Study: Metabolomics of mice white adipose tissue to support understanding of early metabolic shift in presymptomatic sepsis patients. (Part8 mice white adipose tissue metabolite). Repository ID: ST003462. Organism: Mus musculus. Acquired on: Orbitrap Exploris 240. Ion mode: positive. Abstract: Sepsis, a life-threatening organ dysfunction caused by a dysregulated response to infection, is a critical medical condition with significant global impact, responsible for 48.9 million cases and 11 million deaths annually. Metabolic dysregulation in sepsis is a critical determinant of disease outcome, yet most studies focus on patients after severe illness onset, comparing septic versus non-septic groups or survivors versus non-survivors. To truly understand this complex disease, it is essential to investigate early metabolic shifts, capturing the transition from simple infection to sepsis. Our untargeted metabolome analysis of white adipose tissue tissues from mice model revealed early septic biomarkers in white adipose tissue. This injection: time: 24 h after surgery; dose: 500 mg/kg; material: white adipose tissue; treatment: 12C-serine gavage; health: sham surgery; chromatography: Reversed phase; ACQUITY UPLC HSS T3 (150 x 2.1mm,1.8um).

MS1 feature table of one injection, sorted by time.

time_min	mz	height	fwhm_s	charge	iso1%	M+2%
12.40	185.154	6.9e4	31	-	-	-
12.41	565.855	7.5e4	23	-	-	-
12.41	431.777	6.5e4	14	-	-	-
12.41	617.385	6.5e4	7	-	-	-
12.41	93.070	6.2e4	9	-	-	-
12.41	631.392	6.2e4	6	-	-	-
12.42	331.284	4.4e5	8	1	19	-
12.42	289.274	3.1e5	7	-	-	-
12.42	438.379	2.8e5	7	-	-	-
12.42	369.240	8.5e4	6	-	-	-
12.42	237.185	7.2e4	70	-	-	-
12.42	187.096	7.0e4	12	-	-	-
12.42	267.231	5.9e4	5	-	-	-
12.43	313.274	4.2e5	9	1	20	-
12.43	394.353	2.1e5	8	-	-	-
12.43	489.314	8.0e4	21	-	-	-
12.43	445.288	7.2e4	8	-	-	-
12.43	202.144	6.6e4	7	-	-	-
12.43	148.977	5.5e4	12	-	-	-
12.44	439.378	2.5e5	26	1	33	-
12.44	377.326	1.2e5	8	-	-	-
12.44	470.811	8.4e4	17	-	-	-
12.44	98.079	8.4e4	98	-	-	-
12.44	387.310	8.3e4	4	-	-	-
12.44	532.710	7.3e4	8	-	-	-
12.44	454.767	7.1e4	7	-	-	-
12.44	288.290	6.7e4	7	-	-	-
12.44	89.964	6.3e4	20	-	-	-
12.44	135.102	6.2e4	5	-	-	-
12.44	133.960	6.0e4	9	-	-	-
12.44	670.233	5.5e4	7	-	-	-
12.44	239.127	5.2e4	6	-	-	-
12.45	554.428	2.0e5	8	1	46	-
12.45	350.327	1.6e5	10	-	-	-
12.45	700.426	6.4e4	7	-	-	-
12.45	237.148	5.8e4	7	-	-	-
12.47	427.303	2.1e5	7	-	-	-
12.47	253.143	7.8e4	31	-	-	-
12.47	305.248	6.7e4	7	-	-	-
12.47	313.178	6.5e4	5	-	-	-
12.47	114.066	6.0e4	3	-	-	-
12.48	333.300	2.6e5	13	-	-	-
12.48	233.175	7.1e4	30	-	-	-
12.48	477.301	7.1e4	9	-	-	-
12.48	143.107	6.6e4	26	-	-	-
12.48	632.277	6.2e4	10	-	-	-
12.48	225.185	6.1e4	16	-	-	-
12.48	471.795	5.8e4	10	-	-	-
12.49	348.275	1.9e5	7	-	-	-
12.49	521.829	8.0e4	8	-	-	-
12.49	448.349	6.1e4	6	-	-	-
12.49	195.101	5.9e4	7	-	-	-
12.49	135.969	5.4e4	14	-	-	-
12.50	187.133	6.8e4	22	-	-	-
12.50	229.143	6.3e4	12	-	-	-
12.51	535.335	1.0e5	120	-	-	-
12.51	103.050	7.1e4	59	-	-	-
12.51	337.932	6.8e4	62	-	-	-
12.51	152.969	6.4e4	16	-	-	-
12.51	192.008	6.0e4	8	-	-	-
12.51	73.969	6.0e4	9	-	-	-
12.51	361.222	5.8e4	10	-	-	-
12.51	684.296	5.6e4	4	-	-	-
12.51	538.539	5.4e4	9	-	-	-
12.52	253.180	9.1e4	84	-	-	-
12.52	573.358	7.3e4	11	-	-	-
12.52	453.859	6.1e4	5	-	-	-
12.52	141.001	5.8e4	26	-	-	-
12.52	135.080	5.4e4	10	-	-	-
12.53	510.400	1.8e5	7	-	-	-
12.53	246.862	8.0e4	124	-	-	-
12.53	177.112	5.9e4	7	-	-	-
12.54	337.272	8.1e4	34	-	-	-
12.54	380.337	7.7e4	19	-	-	-
12.54	154.123	6.4e4	9	-	-	-
12.54	380.301	5.9e4	6	-	-	-
12.54	196.126	5.9e4	7	-	-	-
12.54	269.174	5.2e4	5	-	-	-
12.55	587.868	6.5e4	5	-	-	-
12.55	67.054	6.2e4	19	-	-	-
12.56	297.083	6.8e4	3	-	-	-
12.56	595.372	6.4e4	9	-	-	-
12.56	246.178	5.8e4	14	-	-	-
12.56	423.275	5.6e4	13	-	-	-
12.56	328.012	5.4e4	9	-	-	-
12.57	207.174	7.6e4	13	-	-	-
12.57	601.374	7.5e4	13	-	-	-
12.57	571.429	6.5e4	7	-	-	-
12.57	299.162	5.4e4	9	-	-	-
12.59	760.580	1.0e5	16	-	-	-
12.59	200.165	7.1e4	38	-	-	-
12.59	496.421	5.9e4	8	-	-	-
12.59	336.311	5.8e4	7	-	-	-
12.60	528.767	8.2e4	99	-	-	-
12.60	631.392	6.1e4	9	-	-	-
12.60	431.777	6.1e4	3	-	-	-
12.60	565.855	5.8e4	9	-	-	-
12.60	326.147	5.3e4	12	-	-	-
12.61	716.552	1.6e5	11	-	-	-
12.61	546.488	7.2e4	24	-	-	-
12.61	153.127	7.0e4	24	-	-	-
12.62	447.283	8.0e4	4	-	-	-
12.62	760.463	7.2e4	17	-	-	-
12.62	129.048	6.0e4	11	-	-	-
12.62	218.211	5.9e4	10	-	-	-
12.63	199.126	8.0e4	77	-	-	-
12.63	445.288	7.4e4	20	-	-	-
12.63	513.416	6.8e4	14	-	-	-
12.63	365.303	6.4e4	20	-	-	-
12.63	804.489	6.4e4	41	-	-	-
12.63	563.466	5.7e4	7	-	-	-
12.63	285.206	5.2e4	6	-	-	-
12.64	287.269	7.2e4	63	-	-	-
12.64	549.507	6.6e4	23	-	-	-
12.64	158.962	6.5e4	5	-	-	-
12.65	557.348	8.1e4	12	-	-	-
12.65	225.185	6.1e4	11	-	-	-
12.65	343.296	6.0e4	20	-	-	-
12.65	716.437	5.6e4	7	-	-	-
12.65	684.297	5.4e4	6	-	-	-
12.65	114.055	5.3e4	13	-	-	-
12.66	672.526	2.4e5	12	-	-	-
12.66	313.310	7.2e4	129	-	-	-
12.66	543.842	7.0e4	6	-	-	-
12.66	158.118	5.8e4	9	-	-	-
12.67	454.767	5.4e4	7	-	-	-
12.68	73.969	6.6e4	7	-	-	-
12.68	614.484	6.3e4	13	-	-	-
12.68	144.102	5.7e4	9	-	-	-
12.70	87.083	4.4e5	6	-	-	-
12.70	673.529	9.9e4	11	-	-	-
12.70	489.314	9.5e4	10	-	-	-
12.70	297.242	7.4e4	25	-	-	-
12.70	619.527	7.0e4	22	-	-	-
12.70	422.348	6.6e4	4	-	-	-
12.71	628.499	3.2e5	12	-	-	-
12.71	434.852	9.1e4	33	-	-	-
12.71	119.086	7.4e4	12	-	-	-
12.71	372.319	6.1e4	4	-	-	-
12.72	278.246	7.6e4	16	-	-	-
12.72	97.101	7.5e4	17	-	-	-
12.72	355.287	6.9e4	16	-	-	-
12.72	469.329	6.5e4	18	-	-	-
12.72	253.946	5.1e4	5	-	-	-
12.73	532.710	6.9e4	25	-	-	-
12.74	629.502	1.3e5	7	-	-	-
12.74	499.766	6.8e4	6	-	-	-
12.75	585.477	1.4e5	12	-	-	-
12.75	477.301	8.4e4	8	-	-	-
12.75	230.183	7.7e4	86	-	-	-
12.75	422.311	6.6e4	9	-	-	-
12.75	89.964	5.6e4	7	-	-	-
12.75	647.560	5.5e4	6	-	-	-
12.76	608.385	5.4e4	3	-	-	-
12.76	180.102	5.4e4	5	-	-	-
12.77	565.855	6.9e4	9	-	-	-
12.77	185.154	6.2e4	3	-	-	-
12.77	285.206	5.5e4	5	-	-	-
12.78	584.473	3.4e5	13	-	-	-
12.78	158.962	9.2e4	4	-	-	-
12.78	470.812	7.5e4	20	-	-	-
12.78	160.982	6.4e4	9	-	-	-
12.78	129.048	5.8e4	12	-	-	-
12.78	700.262	5.7e4	17	-	-	-
12.79	197.117	6.3e4	10	-	-	-
12.79	130.123	5.7e4	7	-	-	-
12.79	135.102	5.7e4	16	-	-	-
12.80	369.384	9.1e4	18	-	-	-
12.80	113.096	8.9e4	18	-	-	-
12.80	244.227	6.4e4	15	-	-	-
12.82	285.221	1.2e5	5	-	-	-
12.82	103.075	8.3e4	23	-	-	-
12.82	150.112	6.9e4	37	-	-	-
12.82	288.290	6.3e4	7	-	-	-
12.83	625.588	7.0e4	10	-	-	-
12.83	67.054	6.6e4	13	-	-	-
12.83	199.133	6.0e4	27	-	-	-
12.84	540.447	4.3e5	13	1	31	-
12.84	521.829	8.2e4	26	-	-	-
12.84	365.303	6.9e4	8	-	-	-
12.87	139.075	8.0e4	98	-	-	-
12.87	503.799	7.7e4	26	-	-	-
12.87	494.173	7.2e4	5	-	-	-
12.87	148.097	6.8e4	5	-	-	-
12.87	467.301	6.7e4	9	-	-	-
12.87	614.484	6.3e4	7	-	-	-
12.87	218.212	6.0e4	4	-	-	-
12.87	347.125	5.8e4	9	-	-	-
12.87	233.175	5.4e4	7	-	-	-
12.88	496.421	4.0e5	13	1	34	-
12.88	557.348	8.0e4	7	-	-	-
12.88	469.295	8.0e4	7	-	-	-
12.88	632.277	7.1e4	16	-	-	-
12.88	326.147	6.4e4	8	-	-	-
12.88	158.118	5.6e4	6	-	-	-
12.89	445.120	9.9e4	5	-	-	-
12.89	315.134	8.0e4	111	-	-	-
12.89	415.211	7.7e4	70	-	-	-
12.89	601.374	6.9e4	4	-	-	-
12.89	619.527	6.5e4	7	-	-	-
